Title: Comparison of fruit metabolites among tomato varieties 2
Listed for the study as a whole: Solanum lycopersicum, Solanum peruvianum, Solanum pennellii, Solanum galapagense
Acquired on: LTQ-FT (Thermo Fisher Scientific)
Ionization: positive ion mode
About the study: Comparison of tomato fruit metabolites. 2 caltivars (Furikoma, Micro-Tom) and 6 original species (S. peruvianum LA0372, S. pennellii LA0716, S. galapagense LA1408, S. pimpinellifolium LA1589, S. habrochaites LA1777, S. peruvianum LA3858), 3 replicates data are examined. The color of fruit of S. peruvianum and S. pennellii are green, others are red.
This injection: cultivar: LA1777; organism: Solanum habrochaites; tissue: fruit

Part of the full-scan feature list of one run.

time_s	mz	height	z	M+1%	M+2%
396	195.088	1.6e4	-	-	-
398	1027.328	3.9e4	1	45	-
398	1027.859	2.9e4	-	-	-
398	1369.414	2.1e4	1	67	-
398	1118.391	1.9e4	-	-	-
398	391.284	8.5e3	-	-	-
398	523.206	6.3e3	-	-	-
400	1065.312	3.3e4	1	38	-
400	524.190	1.6e4	-	-	-
400	1189.911	1.5e4	-	-	-
400	308.001	8.8e3	-	-	-
402	1019.296	6.4e4	-	-	-
402	593.182	3.8e4	-	-	-
402	294.264	2.1e4	-	-	-
402	1044.383	1.9e4	-	-	-
404	702.267	5.4e4	1	25	-
404	204.087	5.0e4	-	-	-
404	295.102	2.2e4	-	-	-
404	543.123	1.3e4	-	-	-
404	381.084	1.1e4	-	-	-
404	380.027	9.7e3	-	-	-
405	522.203	4.9e4	-	-	-
405	168.066	2.6e4	-	-	-
405	885.249	2.0e4	-	-	-
407	609.270	4.1e4	-	-	-
407	225.061	2.5e4	-	-	-
407	378.039	2.4e4	-	-	-
407	376.042	1.9e4	-	-	-
409	249.206	5.6e4	-	-	-
409	571.235	5.6e4	-	-	-
409	263.016	3.3e4	-	-	-
409	376.034	3.3e4	-	-	-
409	607.160	3.1e4	-	-	-
409	609.291	1.6e4	-	-	-
409	810.398	1.5e4	-	-	-
409	361.154	1.4e4	-	-	-
409	207.159	1.4e4	-	-	-
409	381.036	1.3e4	-	-	-
409	287.162	9.3e3	-	-	-
409	702.252	7.1e3	-	-	-
